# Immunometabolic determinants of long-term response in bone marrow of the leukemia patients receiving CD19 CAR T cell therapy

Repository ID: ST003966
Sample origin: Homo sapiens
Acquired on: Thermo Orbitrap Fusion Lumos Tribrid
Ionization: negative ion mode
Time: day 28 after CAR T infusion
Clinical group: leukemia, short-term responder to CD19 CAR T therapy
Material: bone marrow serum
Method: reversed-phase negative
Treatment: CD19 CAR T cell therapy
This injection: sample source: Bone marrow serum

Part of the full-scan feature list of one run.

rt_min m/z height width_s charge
8.67 289.0285 2.8e5 28 -
8.68 313.1196 1.2e6 2 -
8.68 283.0009 1.1e6 51 -
8.68 505.2082 1.1e6 2 -
8.68 587.2879 9.4e5 4 1
8.68 385.2385 8.8e5 2 -
8.68 303.0073 8.7e5 60 -
8.68 187.1339 6.7e5 2 -
8.68 284.9802 3.7e5 23 -
8.68 325.0291 2.9e5 54 -
8.68 193.0086 2.1e5 31 -
8.68 635.0364 1.8e5 9 -
8.69 285.2070 8.4e5 5 -
8.69 185.1183 6.0e5 6 -
8.69 427.0406 3.9e5 76 -
8.69 255.8222 2.0e5 15 -
8.69 257.8192 1.8e5 20 -
8.69 447.0477 1.8e5 9 -
8.69 285.9893 1.8e5 71 -
8.70 213.0145 2.4e5 29 -
8.71 236.9792 1.1e6 3 -
8.71 329.0040 1.0e6 59 -
8.71 287.0126 8.3e5 38 -
8.71 295.1316 1.8e5 3 -
8.72 480.3098 1.1e6 64 1
8.72 282.9817 5.2e5 5 -
8.72 233.0207 2.6e5 7 -
8.72 252.9742 2.1e5 3 -
8.73 277.0099 4.7e5 64 -
8.74 305.0035 1.3e6 33 -
8.74 178.2956 3.8e5 11 -
8.74 542.3370 2.5e5 43 -
8.74 357.0368 2.1e5 40 -
8.74 333.0545 1.9e5 21 -
8.74 475.0421 1.8e5 29 -
8.75 333.0177 8.3e5 80 -
8.75 224.9961 6.8e5 39 -
8.75 257.1758 5.8e5 3 -
8.75 301.2023 2.1e5 3 -
8.76 288.9915 5.9e5 51 -
8.76 294.9825 5.6e5 5 -
8.76 255.1602 3.9e5 3 -
8.76 269.1757 3.8e5 2 -
8.76 281.0219 2.9e5 41 -
8.76 227.0123 2.8e5 44 -
8.76 287.2228 1.8e5 3 -
8.77 262.9946 8.1e5 56 -
8.77 230.9882 6.5e5 53 -
8.78 272.9969 8.2e5 54 -
8.78 316.9866 7.7e5 19 -
8.78 297.0168 4.0e5 62 -
8.79 318.9826 8.7e5 31 -
8.79 321.0175 7.3e5 80 -
8.79 317.0231 4.9e5 56 -
8.80 337.0293 1.2e6 35 -
8.80 361.0103 1.1e6 61 -
8.80 280.9851 9.6e5 39 -
8.80 447.1347 8.8e5 7 1
8.80 296.9795 5.7e5 8 -
8.80 321.1475 5.4e5 4 -
8.80 351.0450 4.3e5 44 -
8.80 198.9989 3.5e5 34 -
8.80 271.0201 2.7e5 106 -
8.80 301.0285 2.6e5 25 -
8.80 564.3309 2.0e5 24 -
8.81 270.9814 3.2e5 38 -
8.81 331.0390 2.1e5 33 -
8.81 259.0193 1.9e5 39 -
8.82 335.0137 8.6e5 52 -
8.82 219.0051 4.8e5 44 -
8.82 611.3807 4.0e5 3 -
8.82 389.0429 1.9e5 24 -
8.82 563.0163 1.8e5 15 -
8.83 391.2854 9.5e5 2 -
8.83 437.2914 6.6e5 2 -
8.83 379.0395 4.1e5 50 -
8.83 347.0333 3.7e5 53 -
8.84 204.9894 9.3e5 42 -
8.84 267.0062 8.5e5 54 -
8.84 413.2008 8.0e5 5 -
8.84 315.0076 8.0e5 53 -
8.84 506.2656 7.6e5 2 -
8.84 584.2821 6.9e5 3 -
8.84 235.0000 6.4e5 59 -
8.84 231.0052 5.9e5 44 -
8.84 395.0336 4.1e5 103 -
8.84 329.0232 3.5e5 45 -
8.84 491.0539 2.7e5 27 -
8.84 239.0131 2.3e5 53 -
8.85 307.0191 7.2e5 26 -
8.85 342.9832 5.9e5 7 -
8.85 375.0262 4.6e5 67 -
8.85 502.9973 2.1e5 12 -
8.86 478.1985 9.8e5 2 -
8.86 319.0192 6.4e5 36 -
8.86 245.0209 2.0e5 13 -
8.87 173.0029 2.1e5 57 -
8.88 365.0237 7.5e5 70 -
8.88 339.0256 4.4e5 43 -
8.88 361.0294 3.9e5 39 -
